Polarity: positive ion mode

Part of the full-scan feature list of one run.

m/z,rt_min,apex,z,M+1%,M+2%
173.029,0.91,3.0e3,-,-,-
202.039,0.91,2.7e3,-,-,-
360.024,0.92,6.4e3,-,-,-
272.960,0.92,4.6e3,-,-,-
189.521,0.92,2.9e3,-,-,-
216.053,0.92,1.9e4,-,-,-
322.076,0.92,9.8e3,-,-,-
419.060,0.92,3.5e3,-,-,-
180.515,0.92,3.2e3,-,-,-
132.102,0.93,1.8e4,1,10,-
86.096,0.93,1.5e4,1,6,-
275.090,0.93,4.2e3,-,-,-
233.046,0.93,3.2e3,-,-,-
236.992,0.94,3.4e3,-,-,-
248.149,0.95,1.7e4,1,14,-
258.130,0.96,3.3e3,-,-,-
255.003,0.97,4.2e3,-,-,-
325.915,0.97,2.8e3,-,-,-
233.115,0.97,4.4e3,-,-,-
239.969,0.97,3.2e3,-,-,-
291.964,0.97,2.8e3,-,-,-
176.038,0.98,1.4e4,-,-,-
272.936,0.98,2.6e3,-,-,-
327.052,1.00,5.8e3,-,-,-
259.110,1.00,3.4e3,1,27,-
343.065,1.00,3.2e3,-,-,-
331.172,1.00,2.9e3,1,30,-
347.149,1.01,1.4e4,1,18,-
301.143,1.01,1.4e4,1,13,-
275.090,1.01,1.1e4,-,-,-
432.239,1.01,9.7e3,-,-,-
319.153,1.01,9.3e3,-,-,-
234.065,1.01,8.4e3,-,-,-
300.006,1.01,8.1e3,-,-,-
233.046,1.01,6.5e3,-,-,-
399.110,1.01,6.5e3,-,-,-
200.076,1.01,6.0e3,-,-,-
229.087,1.01,5.6e3,-,-,-
360.182,1.01,5.3e3,-,-,-
232.029,1.01,4.7e3,-,-,-
265.113,1.01,4.2e3,-,-,-
268.020,1.01,3.9e3,-,-,-
317.115,1.01,2.8e3,-,-,-
454.214,1.01,2.7e3,-,-,-
247.096,1.01,2.6e3,-,-,-
470.186,1.01,7.7e3,-,-,-
359.041,1.01,6.0e3,-,-,-
292.083,1.01,5.6e3,-,-,-
364.139,1.01,4.1e3,1,21,-
386.129,1.01,3.6e3,-,-,-
403.105,1.01,3.1e3,-,-,-
141.000,1.02,1.8e4,-,-,-
77.039,1.02,1.3e4,-,-,-
424.046,1.02,6.5e3,-,-,-
151.036,1.02,6.1e3,-,-,-
280.098,1.02,5.6e3,-,-,-
216.951,1.02,3.8e3,-,-,-
428.004,1.02,3.6e3,-,-,-
463.198,1.02,2.9e3,-,-,-
318.020,1.03,4.4e3,-,-,-
170.065,1.03,5.6e3,2,23,-
165.047,1.05,4.4e3,-,-,-
267.059,1.05,5.1e3,-,-,-
250.080,1.05,3.1e3,-,-,-
185.560,1.06,3.7e3,-,-,-
241.156,1.07,4.9e3,-,-,-
274.965,1.07,3.7e3,-,-,-
258.133,1.07,3.7e3,-,-,-
231.907,1.08,3.5e3,-,-,-
255.003,1.08,4.5e3,-,-,-
258.130,1.09,4.0e3,-,-,-
239.966,1.09,3.6e3,-,-,-
189.007,1.11,3.5e3,-,-,-
375.223,1.12,2.6e3,1,26,-
158.962,1.13,5.3e3,-,-,-
263.928,1.13,2.6e3,-,-,-
236.992,1.13,3.3e3,-,-,-
258.130,1.14,3.2e3,-,-,-
220.023,1.15,1.0e4,-,-,-
173.000,1.17,4.0e3,-,-,-
218.977,1.17,2.9e3,-,-,-
311.124,1.17,2.9e3,1,21,-
175.048,1.17,2.9e3,-,-,-
263.928,1.19,3.2e3,-,-,-
255.000,1.20,4.5e3,-,-,-
216.086,1.20,2.6e3,-,-,-
254.997,1.20,4.9e3,-,-,-
126.989,1.20,3.0e3,-,-,-
271.920,1.22,2.8e3,-,-,-
236.989,1.23,3.2e3,-,-,-
271.916,1.23,3.0e3,-,-,-
230.890,1.23,2.9e3,-,-,-
198.941,1.23,3.2e3,-,-,-
274.965,1.25,4.8e3,-,-,-
239.966,1.25,4.3e3,-,-,-
272.936,1.25,4.1e3,-,-,-
136.062,1.26,1.8e4,-,-,-
159.968,1.26,1.5e4,-,-,-
153.067,1.26,3.2e3,-,-,-
110.008,1.26,1.6e4,-,-,-
290.086,1.26,8.7e3,-,-,-
200.996,1.26,2.8e3,-,-,-
130.967,1.27,1.0e4,-,-,-
241.156,1.27,3.7e3,-,-,-
130.017,1.28,4.2e3,-,-,-
279.910,1.28,2.8e3,-,-,-
348.069,1.29,1.3e4,1,12,-
218.977,1.30,3.1e3,-,-,-
218.974,1.30,2.8e3,-,-,-
216.089,1.30,2.8e3,-,-,-
239.969,1.31,3.9e3,-,-,-
218.151,1.32,9.5e3,1,17,-
239.966,1.32,3.9e3,-,-,-
279.096,1.33,5.0e3,-,-,-
308.956,1.33,3.5e3,-,-,-
182.985,1.34,3.4e3,-,-,-
272.936,1.36,4.3e3,-,-,-
220.023,1.36,1.1e4,-,-,-
279.910,1.36,3.0e3,-,-,-
236.986,1.36,3.0e3,-,-,-
154.991,1.37,7.5e3,-,-,-
126.989,1.37,3.1e3,-,-,-
239.969,1.37,4.0e3,-,-,-
325.920,1.37,3.4e3,-,-,-
275.987,1.37,3.3e3,-,-,-
257.979,1.38,1.3e4,-,-,-
231.910,1.38,4.5e3,-,-,-
258.979,1.38,3.0e3,-,-,-
271.916,1.38,2.8e3,-,-,-
139.988,1.38,4.1e3,-,-,-
263.928,1.39,2.8e3,-,-,-
239.966,1.40,4.0e3,-,-,-
218.977,1.41,2.7e3,-,-,-
279.092,1.45,5.1e3,-,-,-
322.054,1.47,6.3e3,-,-,-
388.039,1.47,5.3e3,1,18,-
284.099,1.48,1.8e4,-,-,-
135.031,1.48,5.3e3,-,-,-
396.098,1.48,4.8e3,1,35,-
429.067,1.48,1.4e4,1,14,-
638.109,1.48,8.6e3,1,24,-
229.155,1.48,8.0e3,1,14,-
370.029,1.48,6.5e3,-,-,-
368.052,1.48,4.9e3,-,-,-
222.040,1.48,4.7e3,2,21,-
234.028,1.48,3.4e3,-,-,-
183.540,1.48,3.3e3,-,-,-
371.051,1.49,1.8e4,1,15,-
193.003,1.49,9.9e3,-,-,-
154.022,1.49,6.7e3,-,-,-
337.063,1.49,4.9e3,1,30,-
369.012,1.49,4.8e3,-,-,-
216.020,1.49,3.7e3,-,-,-
499.987,1.49,3.4e3,-,-,-
412.077,1.49,1.9e4,1,23,-
159.027,1.49,1.7e4,-,-,-
119.036,1.49,1.2e4,-,-,-
621.120,1.49,1.0e4,1,33,8
269.086,1.49,9.7e3,-,-,-
482.998,1.49,9.3e3,-,-,-
205.022,1.49,5.5e3,1,25,22
388.044,1.49,5.1e3,-,-,-
422.102,1.49,4.5e3,-,-,-
234.031,1.49,3.1e3,-,-,-
501.005,1.49,2.8e3,1,43,-
237.989,1.50,6.8e3,-,-,-
88.953,1.52,2.0e4,-,-,-
141.000,1.52,1.7e4,-,-,-
198.942,1.52,1.3e4,-,-,-
285.104,1.52,1.2e4,-,-,-
77.038,1.52,1.1e4,-,-,-
88.024,1.52,8.0e3,-,-,-
280.097,1.52,7.5e3,-,-,-
288.065,1.52,6.6e3,-,-,-
188.917,1.52,6.4e3,-,-,-
231.909,1.52,6.1e3,-,-,-
100.111,1.52,5.2e3,-,-,-
467.027,1.52,4.5e3,-,-,-
458.863,1.52,3.2e3,-,-,-
101.950,1.52,3.1e3,-,-,-
361.868,1.52,3.0e3,-,-,-
357.077,1.55,3.7e3,-,-,-
239.969,1.57,4.2e3,-,-,-
236.070,1.57,1.9e4,-,-,-
216.089,1.57,2.8e3,-,-,-
271.916,1.59,2.7e3,-,-,-
325.915,1.61,3.3e3,-,-,-
111.010,1.61,2.7e3,-,-,-
279.092,1.62,5.6e3,-,-,-
158.961,1.62,5.2e3,-,-,-
239.966,1.62,3.9e3,-,-,-
236.989,1.62,3.1e3,-,-,-
215.092,1.64,6.8e3,-,-,-
325.920,1.68,3.4e3,-,-,-
195.962,1.69,5.2e3,-,-,-
357.076,1.69,3.7e3,1,23,13
263.928,1.69,3.3e3,-,-,-
279.907,1.69,2.7e3,-,-,-
290.944,1.70,1.4e4,-,-,-
290.086,1.70,4.0e3,-,-,-
